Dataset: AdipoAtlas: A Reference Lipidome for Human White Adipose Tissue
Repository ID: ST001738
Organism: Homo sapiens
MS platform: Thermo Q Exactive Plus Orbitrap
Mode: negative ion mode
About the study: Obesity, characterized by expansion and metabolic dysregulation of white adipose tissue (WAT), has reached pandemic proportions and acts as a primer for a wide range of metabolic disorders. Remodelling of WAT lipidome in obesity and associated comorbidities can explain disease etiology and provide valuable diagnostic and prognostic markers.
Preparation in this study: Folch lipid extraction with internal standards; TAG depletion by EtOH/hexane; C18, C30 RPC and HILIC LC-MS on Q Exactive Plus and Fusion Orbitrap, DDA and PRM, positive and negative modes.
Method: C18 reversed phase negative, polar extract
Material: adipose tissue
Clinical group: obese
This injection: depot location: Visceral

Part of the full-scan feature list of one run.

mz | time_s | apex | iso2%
395.908 | 503 | 5.6e4 | -
402.885 | 503 | 4.4e4 | -
588.837 | 503 | 3.7e4 | -
311.934 | 503 | 5.0e4 | -
444.891 | 503 | 3.6e4 | -
644.851 | 504 | 6.6e4 | -
492.898 | 504 | 5.2e4 | -
368.889 | 504 | 1.7e5 | -
436.877 | 504 | 1.1e5 | -
650.868 | 504 | 8.6e4 | -
215.868 | 504 | 6.0e4 | -
298.887 | 504 | 4.2e4 | -
256.955 | 505 | 6.6e4 | -
530.867 | 505 | 6.5e4 | -
401.925 | 505 | 4.4e4 | -
712.838 | 505 | 3.7e4 | -
520.910 | 505 | 1.8e5 | -
576.863 | 505 | 1.1e5 | -
572.851 | 505 | 6.1e4 | -
560.886 | 505 | 4.3e4 | -
656.885 | 505 | 4.0e4 | -
514.893 | 506 | 2.9e5 | -
508.876 | 506 | 1.5e5 | -
430.928 | 506 | 7.1e4 | -
510.881 | 506 | 7.0e4 | -
297.243 | 506 | 6.9e4 | -
424.911 | 506 | 6.5e4 | -
536.884 | 506 | 4.5e4 | -
588.897 | 506 | 9.5e4 | -
217.865 | 506 | 4.2e4 | -
376.903 | 507 | 5.1e4 | -
364.938 | 507 | 4.0e4 | -
419.257 | 508 | 9.3e4 | -
391.262 | 513 | 4.0e4 | 40
329.248 | 515 | 3.8e5 | -
477.178 | 515 | 1.6e5 | -
545.165 | 515 | 1.2e5 | -
413.212 | 515 | 9.7e4 | 78
441.207 | 515 | 6.6e4 | -
393.213 | 515 | 6.6e4 | -
483.195 | 515 | 5.0e4 | -
551.182 | 515 | 5.0e4 | -
398.132 | 515 | 4.4e4 | -
642.395 | 515 | 4.3e4 | -
568.362 | 516 | 8.7e5 | -
349.241 | 516 | 1.9e5 | -
409.190 | 516 | 1.6e5 | -
636.349 | 516 | 1.4e5 | -
613.153 | 516 | 1.2e5 | -
461.200 | 516 | 8.7e4 | 16
347.220 | 516 | 8.2e4 | -
681.140 | 516 | 5.8e4 | -
379.158 | 516 | 5.3e4 | -
455.316 | 516 | 3.6e4 | -
704.336 | 517 | 5.7e4 | -
569.365 | 518 | 2.7e5 | -
597.175 | 518 | 4.4e4 | -
637.352 | 518 | 4.3e4 | -
467.337 | 518 | 3.8e4 | -
408.161 | 519 | 9.8e4 | -
420.183 | 520 | 5.2e4 | -
749.127 | 520 | 4.2e4 | -
419.180 | 522 | 2.2e5 | -
480.309 | 522 | 1.3e5 | -
504.442 | 522 | 6.4e4 | -
737.427 | 522 | 4.5e4 | -
675.123 | 522 | 3.9e4 | -
396.218 | 525 | 5.8e5 | -
739.443 | 525 | 7.2e4 | -
397.221 | 528 | 1.5e5 | -
391.262 | 532 | 3.8e4 | -
228.903 | 537 | 4.6e4 | -
148.949 | 539 | 6.3e4 | -
256.955 | 540 | 9.7e4 | -
172.958 | 540 | 5.6e4 | -
146.966 | 543 | 1.2e5 | -
310.931 | 543 | 7.5e5 | -
516.442 | 545 | 1.2e5 | -
298.887 | 545 | 4.4e4 | -
475.383 | 545 | 4.3e4 | -
474.380 | 547 | 1.3e5 | -
329.248 | 548 | 1.8e5 | -
419.180 | 548 | 1.2e5 | -
305.248 | 551 | 9.5e4 | -
299.259 | 552 | 4.2e4 | -
539.101 | 553 | 5.6e4 | -
541.099 | 553 | 4.5e4 | -
462.879 | 554 | 7.1e4 | -
376.903 | 554 | 6.4e4 | -
509.190 | 554 | 6.3e4 | -
481.332 | 556 | 3.8e4 | -
356.924 | 556 | 6.1e4 | -
443.209 | 558 | 9.0e4 | -
718.855 | 558 | 7.0e4 | -
656.885 | 559 | 6.7e4 | -
786.842 | 559 | 3.9e4 | -
424.911 | 560 | 8.1e4 | -
396.891 | 560 | 6.5e4 | -
646.856 | 560 | 4.1e4 | -
650.868 | 560 | 1.4e5 | -
